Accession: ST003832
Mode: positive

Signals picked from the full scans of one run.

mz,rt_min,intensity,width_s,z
842.660,1.57,1.9e5,26,1
776.579,1.57,1.7e5,21,-
731.605,1.57,1.6e5,27,-
441.788,1.57,1.6e5,11,-
728.521,1.57,1.5e5,18,-
466.175,1.57,1.4e5,29,-
778.536,1.57,1.4e5,26,1
87.509,1.57,1.4e5,30,-
415.211,1.57,1.4e5,49,-
79.841,1.57,1.3e5,26,-
728.557,1.57,1.3e5,15,-
825.617,1.57,1.3e5,27,-
879.571,1.57,1.2e5,12,-
815.693,1.57,1.2e5,44,-
338.341,1.57,1.1e5,23,-
883.602,1.57,1.1e5,29,-
82.951,1.57,1.0e5,23,-
81.504,1.57,8.8e4,26,-
81.618,1.57,8.6e4,21,-
95.175,1.57,8.3e4,8,-
223.063,1.57,8.2e4,8,-
83.067,1.57,8.2e4,24,-
209.153,1.57,8.0e4,46,-
85.174,1.57,7.9e4,15,-
876.557,1.57,7.9e4,11,-
81.169,1.57,7.8e4,11,-
775.545,1.57,7.7e4,11,-
227.183,1.57,7.2e4,17,-
90.176,1.57,7.2e4,32,-
82.731,1.57,6.9e4,14,-
84.060,1.57,6.9e4,11,-
520.509,1.57,6.4e4,9,-
887.631,1.57,5.8e4,12,-
801.618,1.59,2.4e5,29,1
819.607,1.59,2.0e5,14,-
184.069,1.59,1.6e5,30,-
777.583,1.59,1.4e5,11,-
242.175,1.59,1.1e5,47,-
729.590,1.59,9.6e4,30,-
743.541,1.59,8.9e4,26,-
885.617,1.59,8.8e4,17,-
409.280,1.59,7.3e4,9,-
79.952,1.59,6.4e4,11,-
850.627,1.59,5.5e4,9,-
804.552,1.62,4.0e5,23,-
692.557,1.62,3.8e5,27,1
84.507,1.62,3.8e5,33,-
300.198,1.62,2.7e5,15,2
690.541,1.62,2.5e5,20,1
362.758,1.62,1.8e5,26,-
81.392,1.62,1.4e5,30,-
460.203,1.62,1.4e5,33,-
392.254,1.62,1.3e5,32,-
406.785,1.62,1.2e5,17,-
398.341,1.62,1.1e5,24,-
78.503,1.62,1.0e5,24,-
265.196,1.62,9.5e4,12,-
90.064,1.62,8.3e4,38,-
774.541,1.62,7.4e4,14,-
251.047,1.62,6.6e4,15,-
793.592,1.64,5.0e5,21,-
748.576,1.64,3.6e5,26,-
814.685,1.64,3.3e5,42,-
78.174,1.64,3.1e5,20,-
385.775,1.64,3.1e5,15,-
449.336,1.64,2.8e5,24,1
771.569,1.64,2.8e5,24,-
485.358,1.64,2.3e5,30,1
393.187,1.64,1.6e5,9,-
84.731,1.64,1.5e5,11,-
676.546,1.64,1.5e5,27,-
764.599,1.64,1.4e5,26,-
818.639,1.64,1.4e5,29,-
776.608,1.64,1.3e5,18,-
421.318,1.64,1.2e5,5,-
692.522,1.64,1.2e5,17,-
381.334,1.64,1.2e5,26,-
432.238,1.64,1.1e5,44,-
444.379,1.64,1.1e5,24,-
78.285,1.64,1.1e5,12,-
369.351,1.64,1.1e5,59,-
848.612,1.64,1.0e5,15,-
312.326,1.64,1.0e5,14,-
821.587,1.64,9.9e4,24,-
387.193,1.64,9.6e4,32,-
829.554,1.64,8.9e4,14,-
846.598,1.64,8.8e4,17,-
86.950,1.64,8.8e4,29,-
866.589,1.64,7.6e4,35,-
331.002,1.64,7.4e4,21,-
824.579,1.64,6.4e4,11,-
721.556,1.67,1.3e5,21,-
689.557,1.67,1.1e5,33,-
717.590,1.67,9.5e4,23,-
473.264,1.67,8.4e4,56,-
442.289,1.67,7.7e4,18,-
87.623,1.69,3.4e5,26,-
101.060,1.69,1.6e5,50,-
87.287,1.69,9.4e4,12,-
892.675,1.69,7.3e4,11,-
310.222,1.69,6.6e4,12,-
813.681,1.72,5.1e5,46,-
675.542,1.72,3.0e5,33,-
811.667,1.72,2.0e5,38,-
530.288,1.72,1.9e5,26,1
275.112,1.72,1.4e5,18,-
870.692,1.72,1.2e5,15,-
239.128,1.72,1.1e5,38,-
383.217,1.72,9.6e4,32,-
972.732,1.72,6.7e4,32,-
92.956,1.72,5.7e4,17,-
272.222,1.74,9.9e4,38,-
363.260,1.74,8.4e4,24,-
277.199,1.74,7.0e4,52,-
123.080,1.74,6.8e4,35,-
238.092,1.77,3.4e5,8,-
358.367,1.77,8.0e4,44,-
234.133,1.77,5.2e4,27,-
760.655,1.79,1.2e5,20,-
783.604,1.79,8.0e4,24,-
810.679,1.79,7.7e4,26,-
749.583,1.79,7.1e4,11,-
546.355,1.79,6.2e4,6,-
482.405,1.79,5.2e4,23,-
496.340,1.82,3.3e5,30,1
522.355,1.82,2.4e5,26,1
463.364,1.82,1.6e5,24,-
477.380,1.82,1.4e5,33,-
457.304,1.82,1.2e5,21,-
159.065,1.82,1.0e5,20,-
297.217,1.82,8.9e4,41,-
564.359,1.82,7.5e4,6,-
648.628,1.82,7.3e4,27,-
684.201,1.82,5.8e4,11,-
123.100,1.84,8.1e4,66,-
155.107,1.84,7.8e4,93,-
539.523,1.84,5.7e4,8,-
111.055,1.84,5.6e4,11,-
544.340,1.87,1.0e5,18,-
235.154,1.87,6.3e4,21,-
193.159,1.92,6.5e4,30,-
99.055,1.92,5.9e4,14,-
87.175,1.94,9.1e4,17,-
240.143,1.94,5.8e4,59,-
211.169,1.97,8.3e4,46,-
175.123,1.97,6.2e4,47,-
228.232,1.97,5.1e4,23,-
280.136,2.00,2.2e5,40,1
81.505,2.00,1.0e5,17,-
208.170,2.00,7.8e4,31,-
777.558,2.00,5.9e4,14,-
163.075,2.02,1.6e5,43,-
177.074,2.02,1.1e5,32,-
207.159,2.02,1.0e5,30,-
193.134,2.02,7.1e4,82,-
252.188,2.02,5.2e4,14,-
111.055,2.02,4.2e4,6,-
393.158,2.05,3.8e5,17,-
296.131,2.05,3.0e5,40,-
352.132,2.05,2.5e5,33,-
217.107,2.05,1.6e5,52,-
163.133,2.05,1.4e5,50,-
309.227,2.05,1.3e5,40,-
583.226,2.05,1.1e5,35,-
192.138,2.05,1.1e5,46,-
476.306,2.05,8.1e4,34,-
520.334,2.05,8.0e4,23,-
230.211,2.05,7.5e4,44,-
254.211,2.05,7.4e4,24,-
438.168,2.05,6.6e4,14,-
313.175,2.05,6.6e4,84,-
163.148,2.05,5.3e4,12,-
866.660,2.05,4.2e4,11,-
225.196,2.07,1.4e5,34,-
214.180,2.07,1.1e5,40,-
309.126,2.07,1.1e5,29,-
269.186,2.07,9.9e4,43,-
91.054,2.07,9.2e4,37,-
312.114,2.07,8.7e4,38,-
183.102,2.07,7.1e4,35,-
269.099,2.07,5.4e4,23,-
285.094,2.10,5.7e4,14,-
169.086,2.10,5.4e4,17,-
181.159,2.10,4.9e4,11,-
247.088,2.12,9.3e4,32,-
432.280,2.12,8.5e4,37,-
357.087,2.15,2.5e5,37,1
302.243,2.15,1.6e5,26,-
216.196,2.15,1.3e5,23,-
243.206,2.15,9.6e4,24,-
373.061,2.15,8.3e4,37,-
239.212,2.15,7.9e4,24,-
343.295,2.15,7.5e4,20,-
266.172,2.15,7.3e4,24,-
239.175,2.15,6.2e4,31,-
167.107,2.15,5.5e4,62,-
220.133,2.15,5.3e4,20,-
200.164,2.15,4.9e4,62,-
230.175,2.17,1.6e5,21,-
193.143,2.17,1.4e5,29,-
237.169,2.17,1.3e5,55,-
180.102,2.17,1.2e5,29,-
198.185,2.17,1.2e5,32,-
388.253,2.17,9.1e4,30,-
180.175,2.17,7.6e4,17,-
174.113,2.17,5.8e4,41,-
337.111,2.17,5.5e4,18,-
142.123,2.17,5.4e4,38,-
212.164,2.20,2.7e5,26,-
517.168,2.20,8.4e4,38,-
283.175,2.20,8.1e4,37,-
156.138,2.20,7.9e4,76,-
219.050,2.20,7.5e4,18,-
146.118,2.20,5.6e4,14,-
257.113,2.20,4.6e4,20,-
484.146,2.22,1.4e5,46,-
344.227,2.22,1.0e5,26,-
302.196,2.25,2.1e5,23,-
221.170,2.25,1.6e5,37,-
148.061,2.25,1.2e5,35,-
129.102,2.25,5.0e4,37,-
219.057,2.25,4.8e4,9,-
279.093,2.25,4.4e4,14,-
218.066,2.27,2.1e5,34,-
400.243,2.27,1.6e5,47,-
499.145,2.27,1.3e5,23,-
505.097,2.27,1.1e5,34,-
445.055,2.27,1.0e5,15,-
213.051,2.27,5.4e4,32,-
246.242,2.27,4.6e4,21,-
175.090,2.27,4.2e4,15,-
428.084,2.30,2.3e5,23,-
256.175,2.30,1.8e5,34,-
461.049,2.30,9.9e4,20,-
462.102,2.30,5.4e4,18,-
340.259,2.30,4.8e4,14,-
198.149,2.33,1.8e5,34,-
183.076,2.33,1.7e5,29,-
444.079,2.33,1.4e5,26,-
456.151,2.33,8.4e4,26,-
216.159,2.33,6.6e4,18,-
228.123,2.33,5.6e4,70,-
267.170,2.33,5.5e4,18,-
221.671,2.33,4.9e4,18,-
158.118,2.33,4.8e4,37,-
523.205,2.35,3.6e5,24,1
254.087,2.35,3.5e5,27,-
457.147,2.35,3.2e5,20,-
465.152,2.35,2.7e5,20,-
192.159,2.35,2.2e5,28,-
451.062,2.35,2.1e5,21,-
197.045,2.35,1.4e5,26,-
539.200,2.35,1.3e5,21,-
221.065,2.35,1.2e5,55,-
426.130,2.35,1.2e5,17,-
510.162,2.35,1.1e5,29,-
196.097,2.35,1.1e5,35,-
276.071,2.35,9.9e4,28,-
450.066,2.35,7.0e4,31,-
241.191,2.35,5.6e4,29,-
116.071,2.35,5.5e4,50,-
527.079,2.35,4.4e4,20,-
185.056,2.38,2.9e5,37,-
215.055,2.38,1.3e5,26,-
467.058,2.38,1.2e5,34,-
183.149,2.38,1.1e5,32,-
522.210,2.38,9.1e4,14,-
464.156,2.38,6.7e4,21,-
243.047,2.38,6.6e4,18,-
481.147,2.38,6.5e4,18,-
389.088,2.38,4.5e4,17,-
244.081,2.40,2.5e5,37,-
212.149,2.40,1.7e5,34,-
234.077,2.40,1.5e5,109,-
526.159,2.40,7.8e4,41,-
133.086,2.40,6.5e4,41,-
537.166,2.40,4.7e4,52,-
126.074,2.40,4.5e4,30,-
114.091,2.43,2.3e5,40,-
227.175,2.43,7.2e4,41,-
458.150,2.43,6.1e4,37,-
274.092,2.43,6.0e4,31,-
441.332,2.43,4.8e4,34,-
255.061,2.45,2.6e5,34,-
198.087,2.45,1.3e5,35,-
270.108,2.45,9.5e4,37,-
139.123,2.45,8.1e4,41,-
175.071,2.45,8.1e4,18,-
302.098,2.48,3.5e5,35,1
169.134,2.48,2.8e5,37,-
541.217,2.48,4.8e4,15,-
199.108,2.48,4.1e4,9,-
193.002,2.48,4.0e4,34,-
141.066,2.50,1.8e5,50,-
181.026,2.50,1.0e5,24,-
544.073,2.50,5.2e4,20,-
222.052,2.50,5.1e4,18,-
531.100,2.50,4.2e4,20,-
528.098,2.53,2.1e5,56,-
272.087,2.53,1.2e5,24,-
224.128,2.53,7.3e4,93,-
287.087,2.53,5.6e4,33,-
221.053,2.53,5.4e4,12,-
172.060,2.53,5.1e4,12,-
270.097,2.53,4.7e4,21,-
198.053,2.53,4.1e4,12,-
184.133,2.56,6.2e4,47,-
546.072,2.56,5.5e4,20,-
211.144,2.56,5.4e4,30,-
172.097,2.56,5.3e4,29,-
248.076,2.56,5.2e4,41,-
227.066,2.56,4.0e4,11,-
95.024,2.58,2.0e5,33,-
496.127,2.58,1.8e5,47,-
600.241,2.58,1.7e5,32,-
543.184,2.58,1.5e5,32,-
197.129,2.58,1.2e5,27,-
565.165,2.58,1.2e5,74,-
457.076,2.58,8.9e4,58,-
89.060,2.58,6.5e4,27,-
256.102,2.58,6.2e4,47,-
194.081,2.58,4.9e4,15,-
573.108,2.58,4.7e4,35,-
383.217,2.58,4.6e4,59,-
579.060,2.58,4.4e4,24,-
257.149,2.58,4.1e4,27,-
524.139,2.61,4.8e5,50,1
104.071,2.61,4.0e5,106,-
171.048,2.61,3.0e5,36,-
506.116,2.61,2.4e5,50,-
518.188,2.61,2.2e5,38,-
491.060,2.61,2.2e5,58,1
130.086,2.61,2.0e5,39,-
138.091,2.61,2.0e5,37,-
451.123,2.61,1.8e5,34,-
497.068,2.61,1.1e5,35,-
228.086,2.61,1.1e5,36,-
523.087,2.61,1.1e5,49,-
610.175,2.61,1.0e5,47,-
199.144,2.61,1.0e5,36,-
495.131,2.61,9.9e4,47,-
230.066,2.61,9.0e4,36,-
305.250,2.61,8.7e4,27,-
90.091,2.61,7.4e4,148,-
128.071,2.61,6.3e4,59,-
473.071,2.61,6.1e4,47,-
606.131,2.61,6.0e4,35,-
341.170,2.61,5.9e4,23,-
174.040,2.61,5.5e4,32,-
528.154,2.61,4.9e4,24,-
417.082,2.61,4.3e4,20,-
545.069,2.63,2.0e5,35,-
574.104,2.63,1.1e5,53,-
677.217,2.63,5.4e4,31,-
203.175,2.63,4.6e4,18,-
100.076,2.66,1.4e5,46,-
523.143,2.66,1.3e5,40,-
259.042,2.66,8.5e4,32,-
95.060,2.66,4.5e4,31,-
168.123,2.68,2.7e5,33,-
110.024,2.68,2.3e5,36,-
269.074,2.68,1.7e5,29,-
477.090,2.68,9.0e4,82,-
113.035,2.68,8.8e4,32,-
229.051,2.68,6.6e4,44,-
513.064,2.68,6.1e4,17,-
300.090,2.68,5.7e4,30,-
327.066,2.71,8.4e4,24,-
396.113,2.71,7.6e4,33,-
442.063,2.71,5.9e4,40,-
244.021,2.71,4.0e4,15,-
139.050,2.73,1.3e5,83,-
292.028,2.73,6.4e4,18,-
310.039,2.73,4.2e4,11,-
486.126,2.76,4.2e5,39,1
298.096,2.76,1.0e5,36,-
332.331,2.76,9.0e4,46,-
155.118,2.76,6.0e4,24,-
443.059,2.78,2.0e5,53,-
208.154,2.78,1.7e5,29,-
202.180,2.78,1.5e5,42,-
467.119,2.78,1.5e5,36,-
436.137,2.78,8.0e4,18,-
207.017,2.78,7.5e4,108,-
125.035,2.78,6.5e4,26,-
160.097,2.78,4.4e4,31,-
178.071,2.81,2.0e5,45,-
485.129,2.81,1.2e5,29,-
176.055,2.81,8.2e4,30,-
74.060,2.81,7.3e4,35,-
262.092,2.81,4.8e4,24,-
155.082,2.83,4.3e5,27,-
222.061,2.83,1.9e5,27,-
223.092,2.83,1.7e5,33,-
491.081,2.83,1.2e5,35,-
721.140,2.83,1.2e5,36,-
104.034,2.83,7.7e4,36,-
229.154,2.83,7.5e4,65,-
143.045,2.83,6.1e4,23,-
588.194,2.83,5.5e4,41,-
